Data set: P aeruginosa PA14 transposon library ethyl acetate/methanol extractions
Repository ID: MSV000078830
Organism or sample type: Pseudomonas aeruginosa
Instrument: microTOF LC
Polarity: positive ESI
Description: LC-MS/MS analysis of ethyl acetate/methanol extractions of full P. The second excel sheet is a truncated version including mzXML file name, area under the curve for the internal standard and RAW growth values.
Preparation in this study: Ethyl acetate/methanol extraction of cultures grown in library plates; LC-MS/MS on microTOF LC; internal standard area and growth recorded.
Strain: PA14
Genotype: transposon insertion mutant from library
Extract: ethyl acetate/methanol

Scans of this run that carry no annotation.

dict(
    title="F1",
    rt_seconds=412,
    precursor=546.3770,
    ms2=[(546.3777, 1000), (183.0575, 237), (544.3594, 169), (490.3204, 156), (432.2432, 146), (225.0700, 141), (260.1585, 126), (292.1931, 111), (523.6995, 103), (286.1837, 98), (191.0791, 93), (205.0439, 91), (220.0871, 91), (317.1770, 86), (435.2362, 86), (430.3035, 83), (200.0997, 81), (489.3165, 78), (165.0524, 76), (258.1625, 76), (201.0837, 73), (207.0751, 73)]
)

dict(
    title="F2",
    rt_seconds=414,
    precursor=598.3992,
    ms2=[(598.4000, 1000), (596.2966, 380), (314.1987, 134), (371.2747, 123), (290.1811, 120), (272.1948, 113), (288.2014, 110), (353.2602, 106), (563.3551, 106), (497.2895, 103), (525.2910, 92), (469.2675, 86), (133.0826, 82), (204.1050, 75), (243.1780, 72), (498.2423, 68), (581.3751, 55), (596.7820, 48)]
)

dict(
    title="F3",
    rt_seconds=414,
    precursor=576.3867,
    ms2=[(335.1100, 1000), (538.2993, 972), (336.2427, 914), (471.3410, 914), (556.3572, 914), (263.2260, 858), (275.0415, 829), (286.1776, 771), (347.2005, 771), (537.2892, 771), (287.1812, 715), (316.2357, 715), (427.2285, 715), (573.4302, 715), (467.2586, 686), (503.3774, 686), (448.3119, 600), (219.1804, 571), (255.1502, 571), (263.1537, 571), (297.0620, 571), (430.2112, 571)]
)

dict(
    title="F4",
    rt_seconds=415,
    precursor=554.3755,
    ms2=[(554.3715, 1000), (551.3888, 166), (552.3641, 110), (298.3525, 105), (239.1245, 103), (439.2350, 103), (215.1040, 93), (241.0672, 86), (257.0475, 86), (87.0419, 83), (221.0433, 83), (212.1322, 81), (218.1436, 81), (181.1324, 78), (126.0671, 76), (283.1449, 73), (267.1392, 71), (354.3392, 71), (361.1629, 71), (550.3297, 71), (102.0891, 68), (227.1211, 68)]
)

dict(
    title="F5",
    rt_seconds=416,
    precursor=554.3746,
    ms2=[(554.3770, 1000), (551.3810, 119), (551.6305, 101), (376.1657, 79), (89.0667, 77), (295.1527, 77), (255.1700, 75), (175.1028, 68), (550.6073, 66), (218.1995, 62), (223.0564, 59), (490.3195, 59), (151.0797, 55), (254.1426, 53), (326.1962, 51), (425.2272, 51), (441.3203, 51), (340.3242, 48), (354.3383, 48), (417.3774, 48), (122.9870, 46), (284.2499, 46)]
)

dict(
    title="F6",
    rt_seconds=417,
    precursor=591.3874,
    ms2=[(591.3847, 1000), (479.2654, 267), (232.1237, 49), (260.1666, 40), (461.2490, 40), (480.2504, 38), (286.1768, 37), (423.1924, 34), (154.0556, 33), (443.2372, 33), (279.1896, 32), (335.2025, 32), (350.1633, 30), (518.3153, 29), (545.3603, 28), (367.1342, 25), (492.3257, 25), (552.5735, 24)]
)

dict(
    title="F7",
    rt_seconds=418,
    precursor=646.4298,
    ms2=[(646.4260, 1000), (644.4104, 548), (280.1535, 324), (234.1479, 221), (586.3997, 202), (223.0990, 172), (584.3909, 157), (472.2574, 137), (207.1369, 130), (534.3092, 130), (302.1308, 123), (474.2898, 116), (320.1444, 105), (176.1396, 95), (281.1595, 89), (532.2906, 80), (274.1402, 79), (414.2553, 79), (256.1235, 75), (535.2917, 72), (526.3812, 71), (589.3739, 68)]
)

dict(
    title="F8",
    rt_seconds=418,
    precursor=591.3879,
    ms2=[(591.3871, 1000), (479.2560, 199), (480.2646, 109), (349.1378, 76), (367.1328, 60), (153.0524, 59), (462.2503, 50), (181.1232, 46), (106.0616, 40), (216.1328, 36), (537.3808, 36), (120.0360, 33), (481.2576, 33), (461.2504, 32), (405.1875, 28), (161.0718, 27), (535.3141, 27), (228.1493, 26), (345.3370, 26), (517.3284, 25), (536.3027, 25), (420.2598, 24)]
)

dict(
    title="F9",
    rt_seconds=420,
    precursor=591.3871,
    ms2=[(591.3879, 1000), (479.2571, 298), (480.2540, 121), (286.1660, 109), (517.3145, 104), (132.1061, 79), (530.3710, 79), (306.0822, 74), (177.1225, 70), (226.1226, 70), (309.3247, 64), (153.1314, 62), (288.1967, 62), (423.1588, 62), (429.2851, 55), (462.2781, 55), (250.1044, 49), (276.1413, 49), (367.1341, 45), (418.2373, 45), (449.2289, 45), (300.1894, 40)]
)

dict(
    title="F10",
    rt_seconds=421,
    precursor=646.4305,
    ms2=[(646.4289, 1000), (280.1543, 300), (644.4146, 223), (586.4082, 207), (223.0969, 192), (474.2781, 189), (234.1468, 188), (526.3842, 122), (278.1429, 119), (262.1443, 114), (216.1349, 98), (534.3006, 93), (171.1190, 91), (302.1302, 91), (189.1234, 89), (150.1253, 83), (587.3931, 83), (188.1462, 81), (414.2500, 80), (360.1426, 78), (217.1398, 70), (362.1548, 65)]
)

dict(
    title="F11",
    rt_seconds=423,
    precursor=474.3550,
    ms2=[(153.0544, 1000), (474.3562, 966), (171.0655, 956), (365.1988, 875), (417.2941, 647), (305.1747, 375), (362.2256, 336), (125.0611, 328), (360.2221, 216), (193.0541, 179), (172.0700, 132), (135.0459, 115), (253.0632, 115), (363.2310, 113), (361.2177, 108), (419.2825, 105), (97.0650, 100), (164.1532, 100), (359.3608, 91), (107.0557, 81), (154.0601, 78), (364.2347, 74)]
)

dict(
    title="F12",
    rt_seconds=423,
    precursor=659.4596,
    ms2=[(659.4589, 1000), (292.1624, 371), (495.2575, 272), (599.4321, 268), (335.1995, 206), (477.3110, 202), (600.4421, 202), (270.1864, 198), (274.1442, 195), (353.1974, 195), (551.3544, 173), (577.4462, 158), (357.2655, 151), (175.0173, 147), (162.0611, 143), (547.3366, 143), (188.0693, 140), (260.1470, 140), (147.1188, 136), (417.2686, 136), (426.3075, 136), (246.1609, 121)]
)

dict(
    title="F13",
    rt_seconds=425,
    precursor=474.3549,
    ms2=[(474.3562, 1000), (362.2257, 266), (365.1919, 232), (153.0453, 132), (171.0681, 121), (250.1054, 111), (472.3197, 89), (472.4771, 89), (107.0557, 84), (361.1877, 82), (360.2228, 79), (248.0833, 71), (251.1144, 66), (363.2368, 63), (279.1481, 55), (417.2979, 55), (305.1773, 50)]
)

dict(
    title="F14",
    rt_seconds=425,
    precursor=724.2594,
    ms2=[(685.4385, 1000), (683.2320, 740), (685.2300, 300), (686.4439, 261), (667.2055, 197), (684.2347, 113), (686.2270, 85), (669.2032, 68), (359.0446, 67), (668.2204, 63), (439.1956, 57), (687.4331, 52), (399.0853, 43), (579.5275, 43), (415.1215, 41), (495.2532, 38), (549.2395, 37), (211.1866, 35), (334.0340, 35), (433.1282, 35), (400.0820, 33), (551.3328, 33)]
)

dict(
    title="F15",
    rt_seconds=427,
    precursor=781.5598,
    ms2=[(413.2657, 1000), (391.2823, 856), (414.2670, 215), (392.2848, 206), (393.2947, 72), (301.1422, 69), (279.1559, 46), (122.0983, 42), (415.2737, 30)]
)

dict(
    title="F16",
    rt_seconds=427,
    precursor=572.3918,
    ms2=[(572.3896, 1000), (266.1370, 400), (248.1286, 308), (460.2657, 304), (512.3678, 214), (288.1214, 120), (400.2408, 118), (202.1228, 105), (513.3860, 103), (267.1417, 86), (220.1368, 78), (348.1481, 68), (193.1229, 49), (230.1183, 47), (159.1206, 43), (514.3726, 42), (147.1158, 39), (175.1105, 39), (249.1350, 39), (413.3512, 36), (149.0576, 35), (317.1759, 33)]
)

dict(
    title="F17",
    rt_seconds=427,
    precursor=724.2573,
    ms2=[(685.4361, 1000), (686.4427, 246), (683.2341, 170), (685.2311, 84), (684.2351, 56), (667.1971, 36)]
)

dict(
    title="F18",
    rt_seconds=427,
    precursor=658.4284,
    ms2=[(658.4294, 1000), (292.1559, 475), (310.1578, 170), (228.1377, 152), (598.4133, 146), (314.1324, 142), (246.1465, 138), (426.2579, 133), (315.1370, 125), (599.4146, 124), (487.2757, 115), (274.1496, 102), (435.1831, 91), (486.2925, 85), (293.1488, 84), (256.1284, 81), (247.1571, 79), (546.3101, 62), (288.1937, 57), (184.1126, 56), (538.3606, 56), (427.2547, 54)]
)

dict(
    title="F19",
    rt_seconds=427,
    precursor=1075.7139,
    ms2=[(685.4387, 1000), (413.2674, 908), (686.4434, 413), (414.2719, 207), (687.4451, 92), (301.1394, 60), (415.2690, 46)]
)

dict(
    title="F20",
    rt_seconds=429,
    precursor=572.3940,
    ms2=[(572.3923, 1000), (266.1416, 412), (248.1273, 352), (460.2697, 189), (512.3728, 173), (202.1227, 172), (400.2405, 86), (220.1311, 76), (348.1415, 70), (513.3687, 63), (288.1247, 56), (175.1153, 55), (317.1715, 51), (230.1188, 49), (267.1456, 44), (401.2420, 40), (461.2661, 36), (249.1278, 31), (174.1266, 30), (221.1346, 27), (303.0023, 20), (402.2567, 20)]
)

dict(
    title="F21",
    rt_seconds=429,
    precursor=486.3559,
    ms2=[(486.3516, 1000), (374.2280, 408), (262.1068, 122), (375.2276, 99), (440.2381, 45), (429.6833, 42), (441.4560, 42), (245.1106, 39), (377.1940, 28), (483.3599, 27), (484.4756, 24), (263.1127, 21), (376.2375, 17)]
)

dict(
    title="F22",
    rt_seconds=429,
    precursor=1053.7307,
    ms2=[(685.4358, 1000), (391.2833, 628), (537.3945, 488), (686.4392, 394), (392.2845, 171), (538.3990, 157), (687.4410, 57), (393.2899, 49)]
)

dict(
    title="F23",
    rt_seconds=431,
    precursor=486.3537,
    ms2=[(486.3560, 1000), (374.2289, 737), (375.2366, 239), (262.1082, 101), (211.1504, 89), (259.2405, 63), (421.3881, 63), (483.4037, 52), (447.2622, 49), (287.2692, 45)]
)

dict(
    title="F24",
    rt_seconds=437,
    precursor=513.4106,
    ms2=[(513.4078, 1000), (438.1787, 53), (466.4258, 47), (89.0064, 42), (429.3508, 38), (511.4317, 33)]
)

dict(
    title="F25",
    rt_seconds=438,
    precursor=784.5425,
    ms2=[(122.0947, 1000), (123.0969, 161), (124.0921, 115), (351.1178, 74), (485.3073, 55), (596.2561, 55), (165.0847, 52), (259.1048, 47), (551.3412, 47), (685.4160, 41), (495.2520, 40), (677.1806, 38), (175.7846, 37), (306.0931, 35), (664.4451, 34)]
)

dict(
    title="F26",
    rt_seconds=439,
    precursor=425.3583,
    ms2=[(425.3561, 1000), (423.3187, 381), (408.2978, 58), (338.2192, 56), (365.2304, 52), (407.2810, 52), (351.2008, 50)]
)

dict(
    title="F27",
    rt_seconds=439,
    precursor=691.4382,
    ms2=[(691.4352, 1000), (269.1012, 909), (251.0894, 563), (688.4640, 398), (205.0832, 349), (233.0777, 339), (325.1607, 220), (689.4694, 220), (631.4202, 210), (519.2985, 198), (223.0989, 196), (687.4376, 172), (307.1512, 165), (270.1012, 158), (459.2737, 146), (628.4388, 127), (520.2880, 120), (308.1526, 95), (215.0749, 89), (571.3925, 89), (189.0921, 88), (187.0710, 84)]
)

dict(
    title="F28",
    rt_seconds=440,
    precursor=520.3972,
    ms2=[(250.1420, 1000), (278.1400, 186), (251.1487, 155), (149.0934, 141), (296.1537, 118), (191.0986, 103), (408.2765, 94), (520.3934, 94), (237.1121, 89), (297.1509, 78), (362.2521, 72), (190.1239, 66), (163.1046, 47), (232.1328, 45), (220.1050, 39), (236.1218, 37), (517.4147, 36), (181.1229, 34), (182.1280, 34), (192.1105, 31), (254.1521, 31), (279.1526, 31)]
)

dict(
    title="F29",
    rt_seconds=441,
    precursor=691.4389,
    ms2=[(251.0883, 1000), (691.4302, 916), (688.4716, 909), (269.1005, 387), (689.4745, 366), (205.0865, 317), (233.0796, 273), (628.4564, 190), (262.1360, 161), (325.1626, 159), (244.1272, 149), (252.0934, 148), (187.0725, 142), (516.3244, 125), (161.0962, 121), (517.3237, 117), (381.2277, 113), (290.1404, 104), (307.1536, 86), (576.3422, 86), (223.0973, 84), (631.4287, 83)]
)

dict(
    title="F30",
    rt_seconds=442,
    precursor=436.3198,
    ms2=[(436.3175, 1000), (380.2478, 153), (387.1844, 66), (262.1498, 51), (129.0683, 45), (351.2112, 44), (364.2195, 42), (365.2907, 39), (381.2622, 36), (352.2402, 29), (421.2813, 29), (433.2677, 28)]
)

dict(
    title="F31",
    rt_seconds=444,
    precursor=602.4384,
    ms2=[(602.4355, 1000), (225.0737, 632), (490.3083, 366), (600.4203, 223), (545.3784, 218), (207.0623, 202), (179.0679, 127), (197.0795, 126), (493.2718, 118), (281.1374, 115), (433.2488, 112), (488.2907, 83), (321.1262, 66), (337.2198, 66), (489.3094, 63), (226.0743, 60), (133.0673, 59), (376.1839, 50), (378.1855, 50), (546.3817, 44), (189.0523, 43), (491.3120, 43)]
)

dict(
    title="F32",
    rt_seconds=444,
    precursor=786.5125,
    ms2=[(786.5118, 1000), (346.1633, 413), (300.1592, 395), (318.1656, 253), (122.0957, 190), (254.1509, 155), (614.3638, 143), (272.1611, 140), (347.1668, 135), (282.1443, 126), (328.1525, 122), (255.1398, 115), (554.3464, 111), (301.1561, 110), (726.4876, 92), (319.1718, 89), (727.5135, 87), (273.1496, 75), (283.1551, 74), (666.4698, 71), (674.3701, 70), (364.1713, 62)]
)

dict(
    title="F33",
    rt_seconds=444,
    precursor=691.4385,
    ms2=[(251.0895, 1000), (688.4747, 402), (691.4333, 382), (233.0808, 295), (269.1053, 200), (631.4119, 176), (689.4836, 131), (632.4368, 127), (205.0862, 109), (307.1516, 109), (187.0754, 105), (628.4487, 105), (347.1514, 101), (381.2382, 91), (308.1593, 89), (326.1550, 89), (610.4546, 89), (189.0983, 85), (161.0798, 73), (191.1488, 71), (391.1588, 71), (687.4288, 71)]
)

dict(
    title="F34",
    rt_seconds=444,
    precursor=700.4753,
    ms2=[(700.4727, 1000), (320.1487, 559), (528.3264, 257), (256.1325, 192), (274.1400, 153), (640.4562, 132), (416.1973, 123), (228.1375, 99), (321.1607, 94), (641.4601, 91), (292.1520, 80), (302.1407, 77), (417.2112, 73), (588.3522, 72), (360.1324, 67), (246.1461, 66), (472.2643, 65), (529.3300, 56), (257.1383, 53), (317.1690, 49), (338.1466, 49), (584.3881, 45)]
)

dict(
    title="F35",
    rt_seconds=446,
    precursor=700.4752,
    ms2=[(700.4693, 1000), (320.1481, 384), (528.3206, 230), (256.1307, 204), (640.4484, 198), (416.1972, 98), (228.1387, 98), (641.4484, 98), (246.1448, 89), (292.1508, 83), (321.1545, 63), (302.1346, 59), (529.3227, 58), (588.3401, 55), (274.1454, 47), (229.1274, 41), (376.2096, 39), (501.3132, 38), (303.1395, 37), (642.4329, 33), (173.0604, 32), (258.1404, 32)]
)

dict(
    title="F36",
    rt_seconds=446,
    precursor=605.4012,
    ms2=[(605.4014, 1000), (602.4393, 627), (225.0746, 621), (545.3762, 291), (493.2792, 257), (282.1350, 180), (490.3218, 180), (179.0668, 159), (603.4584, 150), (207.0642, 144), (546.3984, 135), (589.8112, 122), (148.0542, 119), (181.0793, 116), (281.1664, 116), (177.0874, 95), (336.2163, 95), (105.0722, 92), (433.2486, 92), (133.0594, 89), (175.0744, 89), (243.0792, 89)]
)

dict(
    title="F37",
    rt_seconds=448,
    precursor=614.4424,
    ms2=[(614.4340, 1000), (502.3090, 196), (390.1849, 89), (503.3107, 62), (372.1788, 30), (428.2424, 17), (260.1607, 16), (177.1210, 15), (373.2629, 15), (276.1072, 14), (612.3904, 13), (225.0389, 12), (392.2158, 12), (61.8893, 12), (378.2050, 11), (239.0580, 10), (429.2419, 10), (554.4133, 10), (558.3524, 10), (581.4958, 10), (446.2713, 10), (193.0469, 9)]
)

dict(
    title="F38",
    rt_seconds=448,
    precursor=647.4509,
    ms2=[(647.4446, 1000), (535.3198, 203), (423.1949, 58), (436.2695, 44), (517.3022, 39), (603.4796, 31), (311.0734, 30), (536.3242, 30), (347.2798, 25), (520.3154, 25), (147.1092, 24), (237.1499, 24), (267.1466, 24), (587.4285, 24), (235.1517, 23), (607.4633, 23), (519.3562, 21), (618.8112, 21), (644.5627, 21), (293.1824, 19), (526.7762, 18), (545.3407, 18)]
)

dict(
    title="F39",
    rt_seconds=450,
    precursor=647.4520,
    ms2=[(647.4521, 1000), (535.3284, 282), (346.2775, 110), (423.1986, 91), (536.3248, 86), (424.1864, 82), (547.9093, 71), (519.3248, 69), (140.0917, 58), (359.1665, 58), (406.1899, 58), (556.4767, 58), (147.1184, 56), (645.5075, 52), (284.3040, 50), (316.1899, 46), (470.3584, 45), (517.3099, 45), (430.0917, 43), (535.0453, 41), (405.2227, 39), (444.4329, 37)]
)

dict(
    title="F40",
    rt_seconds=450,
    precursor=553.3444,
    ms2=[(550.6268, 1000), (551.6345, 505), (497.2762, 443), (298.3423, 218), (328.2837, 98), (551.3737, 96), (441.2137, 87), (442.1514, 87), (260.1698, 78), (300.1898, 69), (181.0550, 67), (236.1815, 67), (314.2096, 67), (214.1699, 65), (498.2921, 65), (331.2352, 51), (111.0019, 47), (286.1714, 45), (451.3530, 45), (258.1418, 42)]
)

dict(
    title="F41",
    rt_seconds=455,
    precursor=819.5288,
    ms2=[(819.5237, 1000), (816.5537, 578), (323.1118, 565), (287.0916, 448), (259.0915, 359), (293.1745, 299), (759.5076, 279), (277.1059, 272), (305.0950, 269), (817.5615, 252), (265.1069, 229), (281.0969, 173), (231.1032, 169), (213.0897, 163), (288.1550, 163), (306.1592, 163), (325.1211, 163), (362.1650, 146), (283.1096, 143), (373.2137, 136), (704.4479, 136), (316.1679, 133)]
)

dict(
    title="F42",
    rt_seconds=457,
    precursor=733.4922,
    ms2=[(733.4839, 1000), (279.0818, 217), (673.4583, 201), (235.0988, 153), (207.1019, 141), (297.1000, 126), (449.2162, 116), (233.0788, 108), (561.3419, 105), (505.2733, 102), (730.5176, 94), (621.3628, 78), (674.4528, 71), (251.0880, 66), (562.3451, 63), (189.0879, 60), (731.5219, 60), (208.1053, 58), (353.1560, 55), (288.1849, 50), (159.0795, 49), (215.0722, 44)]
)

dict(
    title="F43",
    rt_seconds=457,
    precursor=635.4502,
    ms2=[(635.4445, 1000), (633.4379, 661), (523.3160, 259), (524.3385, 155), (353.2179, 67), (263.8763, 64), (391.1581, 64), (391.4102, 64), (522.3262, 64), (521.2950, 61), (471.3657, 59), (270.3244, 56), (277.1474, 53), (226.8988, 51)]
)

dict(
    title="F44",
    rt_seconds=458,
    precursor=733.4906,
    ms2=[(733.4851, 1000), (279.0840, 509), (207.1011, 340), (561.3335, 291), (673.4551, 278), (297.0954, 231), (235.0929, 186), (251.0930, 183), (233.0792, 169), (621.3727, 161), (261.0750, 154), (730.5298, 135), (353.1583, 134), (217.0866, 122), (617.4172, 117), (280.0870, 115), (190.0920, 100), (675.4648, 100), (731.5290, 100), (216.0755, 98), (562.3373, 95), (618.3957, 92)]
)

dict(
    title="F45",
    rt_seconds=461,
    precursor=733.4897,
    ms2=[(733.4815, 1000), (279.0864, 661), (297.0934, 402), (233.0795, 317), (353.1602, 246), (673.4650, 195), (251.0896, 186), (205.0822, 134), (391.2670, 134), (731.5199, 131), (239.0904, 117), (207.0949, 108), (257.1005, 101), (361.2303, 94), (730.5090, 90), (280.0935, 84), (561.3369, 81), (477.3135, 80), (622.3624, 72), (298.0994, 67), (621.3570, 66), (145.0632, 63)]
)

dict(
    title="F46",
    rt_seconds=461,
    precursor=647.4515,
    ms2=[(647.4432, 1000), (535.3225, 223), (304.1549, 108), (350.1606, 102), (378.2251, 87), (286.1389, 80), (536.3275, 77), (406.2208, 72), (322.1710, 71), (423.1934, 65), (211.0622, 56), (190.1232, 48), (229.0668, 48), (462.2878, 45), (405.1819, 40), (416.2774, 36), (492.3507, 32), (424.2187, 30), (588.4186, 30), (124.0843, 29), (186.0795, 29), (587.4258, 29)]
)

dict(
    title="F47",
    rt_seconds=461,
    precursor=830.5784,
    ms2=[(830.5750, 1000), (828.5584, 673), (334.1668, 501), (658.4079, 373), (346.1648, 339), (656.4102, 306), (231.0939, 281), (298.2194, 242), (242.1531, 220), (288.1664, 217), (306.1751, 217), (317.1516, 190), (374.1492, 177), (277.1090, 174), (659.4437, 171), (318.1755, 165), (330.1683, 153), (770.5562, 150), (270.1485, 147), (295.1216, 147), (768.5347, 144), (249.1239, 141)]
)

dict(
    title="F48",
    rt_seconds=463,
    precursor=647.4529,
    ms2=[(647.4518, 1000), (535.3292, 166), (304.1570, 47), (423.1970, 46), (536.3347, 40), (286.1510, 35), (537.3313, 29), (322.1660, 25), (491.3565, 24), (479.2469, 22), (424.2060, 18), (323.1717, 16), (229.0645, 15), (615.5390, 14), (405.1882, 14), (188.1148, 13), (634.8226, 12), (190.1254, 12), (195.0732, 12), (387.0232, 12), (462.2706, 12), (159.0641, 11)]
)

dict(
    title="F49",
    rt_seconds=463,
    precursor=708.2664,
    ms2=[(667.2418, 1000), (669.2355, 508), (668.2420, 490), (670.2371, 158), (383.0881, 141), (317.0387, 122), (651.2093, 120), (333.0607, 102), (461.0703, 86), (433.1211, 75), (687.2500, 65), (685.2454, 64), (315.0512, 63), (653.2092, 60), (415.1205, 58), (299.0290, 56), (652.2090, 46), (385.0801, 45), (595.1608, 45), (279.1006, 43), (477.1469, 43), (260.1668, 39)]
)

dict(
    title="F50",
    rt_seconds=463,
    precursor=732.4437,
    ms2=[(732.4395, 1000), (526.2713, 570), (527.2768, 207), (258.1478, 174), (676.3755, 152), (477.3132, 106), (677.3782, 105), (508.2621, 99), (294.1306, 87), (191.1435, 82), (426.1888, 81), (470.2096, 78), (391.2830, 76), (730.5223, 72), (471.2189, 72), (452.1995, 63), (279.0948, 61), (528.2700, 57), (338.1119, 55), (403.2019, 50), (620.3094, 49), (459.2717, 46)]
)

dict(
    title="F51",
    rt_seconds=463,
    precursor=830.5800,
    ms2=[(830.5818, 1000), (334.1658, 521), (260.1650, 428), (288.1714, 332), (828.5623, 293), (242.1533, 282), (353.1757, 228), (710.5308, 189), (598.4054, 180), (306.1663, 172), (486.2868, 172), (770.5403, 166), (352.1841, 152), (295.1167, 132), (316.1615, 132), (160.1190, 127), (314.1303, 115), (412.1981, 104), (282.1630, 101), (196.0805, 99), (208.1310, 96), (286.1735, 96)]
)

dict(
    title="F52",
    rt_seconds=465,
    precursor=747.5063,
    ms2=[(747.5063, 1000), (251.0932, 869), (269.1033, 450), (205.0872, 439), (233.0807, 200), (687.4849, 182), (575.3587, 166), (744.5361, 151), (223.0975, 136), (745.5514, 95), (463.2354, 88), (308.1507, 83), (515.3312, 83), (688.4998, 76), (252.0974, 73), (270.1093, 68), (187.0749, 58), (177.0944, 53), (403.2176, 53), (572.4035, 49), (159.0819, 48), (635.3849, 47)]
)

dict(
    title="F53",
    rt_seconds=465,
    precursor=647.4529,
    ms2=[(647.4517, 1000), (535.3235, 237), (213.0741, 227), (286.1428, 202), (423.2028, 178), (195.0679, 95), (536.3262, 92), (167.0712, 86), (477.3130, 84), (537.3460, 76), (361.1870, 70), (631.4715, 64), (490.3631, 61), (589.4600, 59), (462.2825, 55), (645.4960, 55), (287.1487, 53), (226.9482, 52), (304.1553, 50), (407.2572, 50), (590.4456, 49), (197.9596, 47)]
)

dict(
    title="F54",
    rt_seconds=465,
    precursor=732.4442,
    ms2=[(732.4408, 1000), (526.2779, 323), (250.1445, 317), (293.1670, 225), (676.3858, 204), (730.5264, 186), (258.1523, 175), (527.2885, 172), (187.0824, 127), (459.2691, 127), (729.5610, 121), (92.1183, 109), (172.0780, 104), (99.0403, 101), (340.3224, 98), (558.3949, 98), (590.5131, 98), (120.0364, 92), (268.9444, 86), (353.1372, 86), (480.2250, 86), (489.1920, 86)]
)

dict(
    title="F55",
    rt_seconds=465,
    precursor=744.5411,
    ms2=[(269.1045, 1000), (251.0913, 799), (744.5352, 694), (233.0821, 414), (572.4030, 318), (742.5323, 246), (205.0875, 245), (463.2318, 195), (403.2106, 178), (308.1535, 174), (460.2674, 167), (515.3271, 162), (687.4798, 161), (223.0954, 158), (632.4223, 132), (684.5239, 122), (688.4857, 107), (290.1457, 105), (306.1349, 97), (171.0678, 95), (575.3625, 95), (635.3766, 90)]
)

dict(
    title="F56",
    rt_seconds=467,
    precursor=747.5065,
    ms2=[(747.5040, 1000), (269.1019, 765), (251.0913, 691), (744.5385, 295), (745.5479, 186), (233.0828, 169), (687.4803, 138), (205.0862, 133), (688.4872, 124), (515.3418, 112), (187.0790, 110), (575.3540, 105), (223.0956, 92), (403.2076, 92), (684.5248, 92), (308.1483, 90), (463.2313, 85), (189.0945, 76), (572.3903, 72), (177.0950, 62), (252.0985, 61), (262.1413, 60)]
)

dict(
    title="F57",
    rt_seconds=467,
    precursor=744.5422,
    ms2=[(744.5370, 1000), (269.1028, 743), (251.0905, 576), (233.0794, 219), (742.5189, 177), (460.2699, 176), (572.3963, 174), (308.1483, 154), (573.3845, 143), (290.1283, 129), (248.1222, 116), (161.0961, 114), (575.3581, 112), (687.4886, 111), (205.0841, 94), (570.3708, 94), (632.4072, 91), (685.5106, 91), (216.0953, 83), (262.1464, 82), (129.0976, 78), (187.0767, 78)]
)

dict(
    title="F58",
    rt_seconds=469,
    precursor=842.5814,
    ms2=[(842.5802, 1000), (346.1647, 824), (347.1642, 435), (318.1717, 393), (272.1641, 289), (300.1611, 273), (364.1785, 256), (282.1483, 198), (782.5541, 160), (328.1529, 144), (254.1602, 140), (783.5551, 131), (305.1518, 124), (273.1626, 116), (301.1660, 116), (319.1747, 115), (498.2692, 111), (670.4324, 111), (216.0976, 109), (227.1410, 102), (786.5803, 102), (610.4023, 98)]
)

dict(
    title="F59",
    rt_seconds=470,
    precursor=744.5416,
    ms2=[(251.0923, 1000), (744.5394, 507), (269.1048, 357), (572.3870, 272), (205.0836, 216), (381.2225, 192), (216.1074, 149), (187.0757, 116), (684.5127, 116), (189.0872, 112), (311.1208, 111), (348.1361, 109), (223.1004, 107), (233.0820, 92), (688.5068, 89), (742.5172, 89), (272.1247, 80), (308.1434, 78), (461.2643, 78), (630.4685, 74), (258.1447, 72), (635.3883, 71)]
)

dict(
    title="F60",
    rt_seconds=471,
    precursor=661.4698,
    ms2=[(661.4686, 1000), (225.0764, 354), (601.4469, 172), (489.3195, 133), (207.0676, 130), (549.3416, 119), (179.0701, 103), (658.5104, 83), (377.1948, 66), (161.0607, 53), (659.5125, 47), (226.0821, 46), (437.2158, 45), (602.4480, 44), (243.0877, 43), (189.0541, 42), (151.0750, 38), (378.1982, 36), (490.3227, 33), (550.3445, 29), (265.0726, 22), (133.0626, 22)]
)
